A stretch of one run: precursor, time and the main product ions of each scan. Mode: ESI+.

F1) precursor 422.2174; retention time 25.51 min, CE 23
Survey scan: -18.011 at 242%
51.043 (1626), 88.978 (2287), 90.993 (1670), 228.970 (9999)

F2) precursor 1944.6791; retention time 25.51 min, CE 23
165.464 (5351), 168.403 (5483), 202.089 (9999), 203.939 (5229), 228.970 (5161),
239.747 (5356), 425.615 (5390), 440.520 (6254), 557.840 (5707), 815.223 (5268),
861.061 (4987), 1867.506 (5756)

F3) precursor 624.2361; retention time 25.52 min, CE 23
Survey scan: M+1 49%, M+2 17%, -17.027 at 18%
101.054 (8744), 149.029 (8930), 176.053 (9574), 237.234 (9096), 451.432 (9999),
454.099 (9193)

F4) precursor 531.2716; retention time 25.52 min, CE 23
91.896 (2152), 202.089 (3711), 214.972 (2384), 226.905 (2325), 228.967 (4084),
362.402 (2636), 463.877 (2676), 531.273 (9999)

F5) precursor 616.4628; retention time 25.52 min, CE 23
65.816 (8749), 70.826 (9081), 147.314 (9999), 534.601 (8603)

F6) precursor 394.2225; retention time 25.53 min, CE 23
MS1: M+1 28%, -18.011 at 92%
88.978 (8871), 94.911 (7514), 186.938 (9999), 228.967 (9336), 269.718 (7776),
303.794 (8759)

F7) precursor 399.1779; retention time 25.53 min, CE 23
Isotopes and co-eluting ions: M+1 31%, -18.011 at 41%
50.904 (231), 56.017 (195), 80.940 (220), 134.099 (195), 228.968 (290),
399.177 (9999)

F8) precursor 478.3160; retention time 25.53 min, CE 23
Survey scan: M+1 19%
55.025 (5346), 101.948 (5268), 108.128 (5234), 187.196 (5371), 202.089 (9999),
202.927 (5239), 207.260 (6435)

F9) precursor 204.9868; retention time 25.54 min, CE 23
50.922 (990), 76.067 (984), 88.978 (1810), 109.917 (1105), 202.089 (2096),
204.987 (9999)

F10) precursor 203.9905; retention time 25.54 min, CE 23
175.951 (1646), 197.961 (1458), 202.089 (2915), 203.990 (9999)

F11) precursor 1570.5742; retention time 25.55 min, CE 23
202.089 (9999), 228.971 (9711), 412.505 (6825), 473.920 (6840), 857.522 (6288),
866.712 (5917), 1352.509 (7685)

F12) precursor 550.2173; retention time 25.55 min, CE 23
89.960 (4719), 228.960 (9999), 228.975 (9770), 270.275 (4528), 523.422 (4567)

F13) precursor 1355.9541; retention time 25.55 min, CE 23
180.545 (3010), 202.089 (4077), 228.967 (9999), 326.438 (2766), 396.597 (2983),
439.401 (3305)

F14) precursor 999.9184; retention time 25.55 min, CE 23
127.159 (5756), 154.185 (5937), 163.213 (5722), 202.089 (9999), 307.805 (5541),
580.234 (6103)

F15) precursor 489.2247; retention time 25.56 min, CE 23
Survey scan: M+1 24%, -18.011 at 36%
105.870 (490), 169.995 (476), 228.964 (899), 434.793 (514), 489.225 (9999)

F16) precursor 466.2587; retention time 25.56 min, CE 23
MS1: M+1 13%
78.092 (9999), 128.977 (9159), 347.131 (9872), 380.761 (9467)

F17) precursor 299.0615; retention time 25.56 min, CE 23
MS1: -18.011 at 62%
56.051 (5363), 69.958 (4704), 159.074 (5821), 178.862 (5414), 202.089 (9999),
225.128 (7060), 228.965 (6145), 228.993 (4801), 231.735 (4712), 241.021 (5650)

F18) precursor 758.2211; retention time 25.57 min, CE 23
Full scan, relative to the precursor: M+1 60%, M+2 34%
114.957 (395), 141.960 (437), 149.045 (1356), 167.055 (590), 221.085 (1683),
225.044 (608), 228.964 (960), 229.057 (489), 239.095 (1966), 281.051 (2712),
295.104 (493), 299.062 (9999), 355.070 (4250), 357.746 (412), 359.028 (3867),
369.124 (464), 415.037 (3132), 429.089 (5029), 475.004 (437), 503.107 (4580),
575.143 (458), 580.645 (390), 599.725 (432), 758.221 (612)

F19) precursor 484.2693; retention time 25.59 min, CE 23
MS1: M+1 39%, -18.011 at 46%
138.817 (2169), 187.884 (2178), 202.078 (9999), 219.006 (2164), 239.149 (1963),
472.264 (2054), 484.274 (6606)

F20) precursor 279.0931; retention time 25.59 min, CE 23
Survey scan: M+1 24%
66.090 (493), 80.912 (468), 83.944 (464), 100.988 (508), 202.078 (3835),
203.081 (663), 279.093 (9999)

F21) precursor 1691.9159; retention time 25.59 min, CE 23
484.480 (9306), 558.059 (9999), 573.720 (8998)

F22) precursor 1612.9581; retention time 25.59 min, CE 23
174.158 (1786), 202.078 (9999), 384.759 (1855), 533.450 (1925), 1007.814 (2175)

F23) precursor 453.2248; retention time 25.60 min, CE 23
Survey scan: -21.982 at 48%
57.079 (1803), 102.139 (1576), 108.106 (1911), 172.817 (1534), 202.078 (9999),
220.237 (1793), 234.931 (1738), 326.807 (1841), 359.332 (1859), 437.514 (1739),
453.223 (7944)

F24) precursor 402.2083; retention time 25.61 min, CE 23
112.911 (2405), 202.078 (9999), 228.967 (3193), 332.378 (2272)

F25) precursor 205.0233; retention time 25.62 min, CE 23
73.000 (917), 88.978 (1222), 96.936 (937), 202.078 (7201), 205.023 (9999)

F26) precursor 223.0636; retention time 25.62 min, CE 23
99.075 (1255), 148.936 (1369), 202.078 (8769), 202.965 (1344), 213.830 (1485),
223.063 (9999)

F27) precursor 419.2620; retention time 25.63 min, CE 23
76.096 (2275), 121.861 (2878), 155.810 (2849), 228.972 (9999), 389.081 (2610),
406.061 (2380)

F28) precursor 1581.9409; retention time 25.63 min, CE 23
151.009 (1734), 200.063 (2068), 202.089 (3142), 202.221 (1975), 228.966 (9999),
279.786 (1495), 286.156 (1535), 1024.891 (1701), 1299.396 (1942)

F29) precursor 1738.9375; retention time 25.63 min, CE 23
165.373 (8212), 535.601 (8817), 939.593 (8612), 1186.005 (9999), 1286.979 (9428)

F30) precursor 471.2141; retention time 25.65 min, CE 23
67.046 (1551), 88.107 (1531), 153.876 (1456), 157.162 (1640), 191.984 (1406),
200.821 (1661), 217.131 (1568), 418.946 (1551), 471.213 (9999)

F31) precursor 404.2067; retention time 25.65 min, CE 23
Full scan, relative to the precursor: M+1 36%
57.060 (8847), 88.978 (9999), 135.099 (8661), 209.827 (9237), 209.869 (9848),
279.102 (7738)

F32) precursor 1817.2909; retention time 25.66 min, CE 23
207.385 (1992), 228.966 (9999), 238.395 (1841), 393.578 (1792), 479.570 (1700),
553.933 (1565), 964.150 (1813), 1228.339 (2201), 1311.887 (1710)

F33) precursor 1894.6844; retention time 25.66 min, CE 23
202.089 (4843), 228.194 (2339), 228.960 (9999), 228.976 (5053), 1104.078 (2458),
1217.530 (2966)

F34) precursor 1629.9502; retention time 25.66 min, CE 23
161.058 (7060), 178.224 (8398), 182.137 (8251), 207.725 (9999), 214.528 (6816),
278.956 (7660), 305.368 (8583), 395.806 (8359), 695.717 (8056), 1064.031 (8520)

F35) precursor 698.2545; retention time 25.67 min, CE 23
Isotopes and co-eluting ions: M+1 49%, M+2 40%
74.083 (8813), 125.159 (8315), 167.140 (8744), 184.941 (9179), 214.953 (8075),
324.695 (9999), 552.021 (9008), 658.979 (8764)

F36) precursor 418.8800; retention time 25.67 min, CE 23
69.569 (1874), 76.195 (2038), 128.997 (1994), 132.475 (1811), 137.469 (1681),
165.640 (1907), 202.089 (3774), 228.966 (9999)

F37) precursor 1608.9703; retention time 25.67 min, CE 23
182.587 (6469), 228.964 (9999), 302.720 (5922), 401.776 (7367), 561.684 (5981),
732.201 (7734), 887.983 (7651), 1164.109 (6630), 1504.890 (7446)

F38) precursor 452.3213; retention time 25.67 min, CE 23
68.058 (8183), 77.907 (9330), 300.284 (9999), 355.121 (9003)

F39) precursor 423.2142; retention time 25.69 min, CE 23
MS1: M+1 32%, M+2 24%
88.979 (721), 183.069 (641), 228.969 (663), 238.881 (569), 295.793 (601),
423.214 (9999)

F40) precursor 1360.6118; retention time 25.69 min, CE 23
160.955 (5815), 202.089 (9999), 313.338 (5864), 368.139 (5727), 649.571 (6474),
1027.858 (6244)

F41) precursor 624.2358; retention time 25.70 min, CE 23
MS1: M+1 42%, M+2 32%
108.899 (8261), 196.869 (8368), 208.055 (9272), 493.713 (9218), 545.633 (9999)

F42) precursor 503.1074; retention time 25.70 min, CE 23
118.950 (2680), 202.089 (4072), 281.051 (5224), 299.062 (9999), 333.721 (2561),
415.037 (8617)

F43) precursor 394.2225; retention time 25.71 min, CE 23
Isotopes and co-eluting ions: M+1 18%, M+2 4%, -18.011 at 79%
79.962 (8327), 122.901 (8927), 223.811 (7861), 228.966 (9999)

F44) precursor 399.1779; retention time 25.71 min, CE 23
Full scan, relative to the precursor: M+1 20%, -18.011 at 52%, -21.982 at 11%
88.978 (265), 104.896 (211), 209.227 (202), 216.988 (212), 228.961 (379),
237.866 (203), 321.157 (196), 321.181 (212), 397.243 (229), 399.177 (9999)

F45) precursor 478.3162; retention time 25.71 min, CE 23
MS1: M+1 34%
55.040 (7255), 146.050 (7787), 162.001 (8930), 195.060 (8832), 314.701 (8334),
440.950 (7978), 452.823 (9999)

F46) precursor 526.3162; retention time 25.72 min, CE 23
102.964 (8490), 158.998 (9999), 214.991 (9267), 286.900 (9696), 391.883 (8754)

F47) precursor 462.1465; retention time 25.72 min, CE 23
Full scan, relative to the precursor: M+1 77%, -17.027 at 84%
50.669 (9257), 62.137 (8422), 74.475 (9906), 88.692 (9408), 108.139 (8573),
109.140 (9652), 149.820 (9149), 191.581 (9442), 201.721 (8998), 205.462 (9999),
351.561 (9584)

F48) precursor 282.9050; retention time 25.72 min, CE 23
74.998 (9999), 81.902 (9184), 96.099 (9247), 253.914 (9678)

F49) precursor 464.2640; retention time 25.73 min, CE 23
72.054 (1781), 87.092 (2207), 126.976 (1909), 228.961 (9999), 249.955 (1847),
335.242 (1756), 366.846 (1656), 380.299 (1802)

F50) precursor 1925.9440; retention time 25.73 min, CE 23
236.434 (7963), 256.097 (8300), 300.285 (8276), 301.414 (8676), 368.654 (8100),
410.869 (8144), 514.394 (9999)

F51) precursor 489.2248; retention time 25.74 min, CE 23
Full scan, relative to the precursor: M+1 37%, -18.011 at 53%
101.107 (439), 228.972 (451), 338.010 (454), 407.295 (506), 414.193 (450),
469.754 (472), 489.225 (9999)

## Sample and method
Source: Homo sapiens
Mass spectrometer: Thermo Orbitrap Exploris 240
Preparation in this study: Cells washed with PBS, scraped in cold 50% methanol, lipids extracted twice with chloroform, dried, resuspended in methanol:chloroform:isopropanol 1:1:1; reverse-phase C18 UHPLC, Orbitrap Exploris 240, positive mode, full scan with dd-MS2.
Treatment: mock infection
Time: 72 hours post infection
Material: cultured fibroblast cells
Strain: HFF-hTERT fibroblasts
Sample: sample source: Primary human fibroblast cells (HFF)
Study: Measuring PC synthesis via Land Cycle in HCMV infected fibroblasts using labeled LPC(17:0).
